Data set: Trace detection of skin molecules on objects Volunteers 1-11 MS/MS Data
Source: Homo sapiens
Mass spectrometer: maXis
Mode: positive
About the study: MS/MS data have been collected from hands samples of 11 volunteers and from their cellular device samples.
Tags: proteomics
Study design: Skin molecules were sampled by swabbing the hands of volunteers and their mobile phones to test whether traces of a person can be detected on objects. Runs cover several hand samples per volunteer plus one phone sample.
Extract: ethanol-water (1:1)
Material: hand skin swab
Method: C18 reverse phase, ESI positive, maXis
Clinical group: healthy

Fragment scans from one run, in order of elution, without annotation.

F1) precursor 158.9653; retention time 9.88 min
mz,intensity
90.9755,100
91.5150,4
91.8501,6
103.5395,2
133.0730,17

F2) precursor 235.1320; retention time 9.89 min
mz,intensity
102.6611,34
189.8792,30
210.8974,28
235.1347,100

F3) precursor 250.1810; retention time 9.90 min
mz,intensity
235.1038,17
250.1814,100

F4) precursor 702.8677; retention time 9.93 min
mz,intensity
89.9372,9
158.9626,22
224.9776,8
226.9518,100
228.9610,15
242.9194,7
251.2002,10
291.2580,9
292.8623,8
322.1978,8
362.9217,12
430.9156,34
498.9073,12
566.8821,17
567.8887,8
632.8891,9
651.0499,10
682.7063,7

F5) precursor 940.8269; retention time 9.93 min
mz,intensity
90.9756,57
158.9642,44
226.9526,100
227.9558,53
268.9669,38
294.9392,42
396.9731,43
398.8973,45
430.9175,50
462.2782,41
498.9337,43
634.8692,74
770.8615,54
838.3304,41
838.8323,37
871.5811,45
895.1129,40
939.3093,46

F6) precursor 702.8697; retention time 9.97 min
mz,intensity
158.9683,48
226.9520,100
314.9964,43
319.1825,33
334.2405,30
362.9270,30
435.0280,41
498.9005,50
519.7333,37
566.8847,33
628.8408,37
634.7397,49
637.4183,26
646.8630,32
657.7383,44
665.7297,49
694.9185,54
699.1191,46

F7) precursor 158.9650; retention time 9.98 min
mz,intensity
84.0499,12
90.9767,100
98.9589,17
99.9347,30
110.0125,27
117.9591,23
136.0072,26
140.9524,29
153.9890,25

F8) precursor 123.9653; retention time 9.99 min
mz,intensity
82.0255,35
86.0583,32
97.9898,26
99.1034,41
100.0202,15
101.8746,6
105.9518,30
109.0238,33
121.9518,39
123.9632,100
